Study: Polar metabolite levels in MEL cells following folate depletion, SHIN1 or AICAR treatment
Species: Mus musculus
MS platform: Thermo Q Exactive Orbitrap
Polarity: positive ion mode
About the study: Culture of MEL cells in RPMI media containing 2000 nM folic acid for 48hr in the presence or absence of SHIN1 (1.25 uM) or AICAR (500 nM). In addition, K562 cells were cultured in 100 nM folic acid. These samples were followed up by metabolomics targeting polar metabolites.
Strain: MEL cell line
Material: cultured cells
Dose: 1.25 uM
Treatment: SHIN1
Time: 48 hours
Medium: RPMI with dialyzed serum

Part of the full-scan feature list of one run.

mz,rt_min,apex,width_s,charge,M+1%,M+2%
213.124,8.10,7.3e5,30,-,-,-
246.022,8.10,6.7e5,14,-,-,-
189.051,8.10,6.2e5,18,-,-,-
344.182,8.10,4.8e5,17,1,16,-
261.120,8.10,4.4e5,5,-,-,-
245.038,8.10,4.3e5,11,-,-,-
280.066,8.10,3.4e5,14,-,-,-
141.030,8.10,2.7e5,16,-,-,-
236.077,8.10,2.2e5,16,-,-,-
228.012,8.10,2.1e5,11,-,-,-
160.061,8.10,2.0e5,34,-,-,-
227.028,8.10,1.9e5,14,-,-,-
188.092,8.10,1.8e5,14,-,-,-
315.082,8.12,8.1e5,14,1,16,-
443.111,8.12,1.9e5,9,-,-,-
810.134,8.13,1.6e6,16,1,29,12
249.108,8.13,1.5e6,14,1,11,-
217.082,8.13,1.2e6,16,-,-,-
313.053,8.13,6.2e5,13,-,-,-
218.988,8.13,3.7e5,16,-,-,-
262.105,8.13,2.1e5,14,-,-,-
158.093,8.13,1.9e5,18,-,-,-
279.046,8.17,8.7e5,13,1,10,-
194.049,8.17,6.9e5,14,-,-,-
74.024,8.17,6.8e5,16,-,-,-
442.979,8.17,6.0e5,11,1,20,-
78.036,8.17,5.8e5,11,-,-,-
166.061,8.17,5.7e5,14,-,-,-
215.055,8.17,4.9e5,16,-,-,-
405.570,8.17,4.8e5,13,2,34,-
188.035,8.17,4.7e5,14,-,-,-
166.060,8.17,4.5e5,11,-,-,-
75.026,8.17,4.3e5,16,-,-,-
205.046,8.17,3.2e5,25,-,-,-
100.112,8.17,3.1e5,23,-,-,-
199.624,8.17,3.0e5,14,-,-,-
193.083,8.17,2.9e5,14,-,-,-
592.995,8.17,2.7e5,9,-,-,-
377.141,8.17,2.7e5,10,-,-,-
295.024,8.17,2.5e5,14,-,-,-
197.006,8.17,2.3e5,14,-,-,-
206.030,8.17,2.1e5,36,-,-,-
165.997,8.17,1.9e5,14,-,-,-
276.066,8.19,3.4e5,9,-,-,-
173.067,8.21,1.4e6,16,-,-,-
174.071,8.21,1.2e6,14,-,-,-
171.070,8.21,1.1e6,16,-,-,-
167.053,8.21,8.1e5,9,-,-,-
132.066,8.21,8.1e5,16,-,-,-
107.066,8.21,6.7e5,16,-,-,-
153.040,8.21,5.3e5,16,-,-,-
383.155,8.21,4.4e5,10,-,-,-
308.098,8.21,4.3e5,26,-,-,-
187.035,8.21,2.6e5,23,-,-,-
258.045,8.21,2.2e5,7,-,-,-
148.043,8.21,2.2e5,14,-,-,-
170.061,8.21,1.9e5,9,-,-,-
225.048,8.25,1.3e6,14,-,-,-
77.027,8.25,1.2e6,16,-,-,-
172.060,8.25,9.1e5,9,-,-,-
244.129,8.25,9.1e5,18,-,-,-
173.074,8.25,4.9e5,14,-,-,-
156.039,8.25,4.4e5,16,-,-,-
342.093,8.25,3.1e5,11,1,5,-
212.084,8.25,3.1e5,41,-,-,-
172.008,8.25,2.8e5,14,-,-,-
333.031,8.25,2.6e5,7,-,-,-
173.060,8.25,2.4e5,14,-,-,-
363.973,8.25,2.3e5,11,-,-,-
158.154,8.25,2.2e5,39,-,-,-
199.072,8.25,2.0e5,18,-,-,-
301.067,8.29,5.9e5,13,1,5,-
236.150,8.29,5.5e5,16,-,-,-
121.040,8.29,4.9e5,11,-,-,-
139.050,8.29,4.2e5,11,-,-,-
194.118,8.29,3.8e5,107,-,-,-
260.077,8.29,3.7e5,30,-,-,-
224.113,8.29,1.9e5,16,-,-,-
334.113,8.29,1.8e5,12,-,-,-
346.094,8.31,2.1e5,8,-,-,-
162.076,8.32,1.7e6,36,-,-,-
213.016,8.32,1.6e6,14,-,-,-
232.082,8.32,1.6e6,23,-,-,-
243.098,8.32,1.1e6,14,-,-,-
347.089,8.32,9.6e5,9,1,19,-
365.098,8.32,4.7e5,10,1,30,-
384.150,8.32,4.2e5,11,1,10,-
204.064,8.32,3.5e5,9,-,-,-
230.043,8.32,3.5e5,14,-,-,-
256.045,8.32,3.1e5,11,-,-,-
262.092,8.32,2.6e5,33,-,-,-
237.108,8.32,2.5e5,9,-,-,-
356.108,8.32,2.3e5,11,-,-,-
291.082,8.32,2.1e5,31,-,-,-
200.041,8.32,2.1e5,9,-,-,-
241.067,8.32,2.0e5,16,-,-,-
352.088,8.34,5.6e5,27,-,-,-
247.129,8.36,1.3e6,16,-,-,-
177.088,8.36,1.2e6,14,-,-,-
203.103,8.36,8.3e5,18,-,-,-
164.995,8.36,7.1e5,11,-,-,-
304.103,8.36,5.1e5,9,-,-,-
174.076,8.36,5.1e5,27,-,-,-
168.077,8.36,4.8e5,14,-,-,-
216.051,8.36,4.6e5,14,-,-,-
186.076,8.36,4.4e5,11,-,-,-
117.074,8.36,3.8e5,9,-,-,-
188.019,8.36,3.4e5,30,-,-,-
322.094,8.36,3.3e5,11,-,-,-
271.056,8.36,3.2e5,11,-,-,-
334.983,8.36,3.0e5,14,-,-,-
86.097,8.36,3.0e5,20,-,-,-
230.066,8.36,2.8e5,43,-,-,-
134.045,8.36,2.6e5,16,-,-,-
410.042,8.36,2.4e5,18,-,-,-
350.073,8.36,2.0e5,9,-,-,-
266.070,8.36,1.8e5,10,-,-,-
391.081,8.38,2.4e5,11,-,-,-
204.087,8.40,1.6e6,14,-,-,-
88.039,8.40,1.6e6,11,-,-,-
185.092,8.40,1.4e6,16,-,-,-
458.132,8.40,1.4e6,9,1,22,6
269.040,8.40,9.7e5,9,-,-,-
192.109,8.40,9.2e5,14,-,-,-
182.082,8.40,7.8e5,16,-,-,-
189.037,8.40,7.7e5,11,-,-,-
113.071,8.40,5.5e5,18,-,-,-
132.102,8.40,5.3e5,16,-,-,-
248.077,8.40,4.8e5,32,-,-,-
176.114,8.40,4.3e5,14,-,-,-
450.092,8.40,4.1e5,10,1,9,-
173.021,8.40,4.1e5,9,-,-,-
235.093,8.40,4.0e5,23,-,-,-
240.071,8.40,4.0e5,11,-,-,-
424.122,8.40,3.6e5,7,-,-,-
336.078,8.40,3.2e5,14,1,33,-
248.096,8.40,3.0e5,18,-,-,-
139.119,8.40,3.0e5,11,-,-,-
457.135,8.40,3.0e5,9,-,-,-
179.068,8.40,2.9e5,9,-,-,-
171.040,8.40,2.9e5,23,-,-,-
166.087,8.40,2.7e5,14,-,-,-
124.100,8.40,2.6e5,14,-,-,-
245.027,8.40,2.1e5,11,-,-,-
326.089,8.40,2.1e5,12,-,-,-
481.044,8.40,2.0e5,12,-,-,-
317.033,8.40,2.0e5,18,-,-,-
271.093,8.42,4.2e5,8,-,-,-
382.115,8.42,3.0e5,9,-,-,-
315.038,8.42,2.7e5,12,-,-,-
464.134,8.42,2.5e5,11,1,16,-
299.088,8.42,1.9e5,14,-,-,-
353.119,8.42,1.8e5,11,-,-,-
281.068,8.44,1.5e6,16,1,11,-
447.066,8.44,1.4e6,9,1,15,2
311.029,8.44,1.4e6,15,1,11,-
332.065,8.44,1.3e6,14,1,10,-
119.034,8.44,1.2e6,14,-,-,-
278.087,8.44,1.0e6,20,1,15,-
214.071,8.44,9.6e5,14,-,-,-
305.098,8.44,9.3e5,16,1,12,-
337.020,8.44,8.4e5,14,1,14,-
297.028,8.44,7.8e5,14,1,5,-
349.077,8.44,7.1e5,15,-,-,-
297.040,8.44,6.9e5,13,1,4,-
137.045,8.44,6.5e5,11,-,-,-
390.096,8.44,6.4e5,11,1,16,-
147.077,8.44,5.9e5,41,-,-,-
431.089,8.44,5.1e5,11,1,30,-
257.077,8.44,4.6e5,14,-,-,-
352.056,8.44,4.6e5,15,-,-,-
235.063,8.44,4.2e5,23,-,-,-
264.072,8.44,3.8e5,20,-,-,-
122.027,8.44,3.8e5,11,-,-,-
218.048,8.44,3.5e5,14,-,-,-
458.077,8.44,3.5e5,9,-,-,-
441.121,8.44,3.4e5,11,-,-,-
455.047,8.44,3.2e5,11,-,-,-
463.032,8.44,3.0e5,10,-,-,-
223.027,8.44,2.9e5,9,-,-,-
392.119,8.44,2.9e5,22,-,-,-
250.057,8.44,2.9e5,16,-,-,-
235.030,8.44,2.6e5,14,-,-,-
91.039,8.44,2.6e5,11,-,-,-
142.050,8.44,2.6e5,27,-,-,-
227.103,8.44,2.5e5,20,-,-,-
174.088,8.44,2.5e5,41,-,-,-
413.063,8.44,2.3e5,10,-,-,-
245.113,8.44,2.2e5,20,-,-,-
251.022,8.44,2.0e5,14,-,-,-
129.036,8.44,1.9e5,11,-,-,-
273.108,8.44,1.9e5,18,-,-,-
236.059,8.44,1.9e5,9,-,-,-
302.087,8.44,1.9e5,22,-,-,-
442.117,8.46,7.6e5,12,1,14,-
373.088,8.46,2.7e5,19,-,-,-
351.104,8.48,8.8e5,14,-,-,-
259.006,8.48,5.5e5,8,-,-,-
181.009,8.48,4.5e5,20,-,-,-
143.045,8.48,4.3e5,20,-,-,-
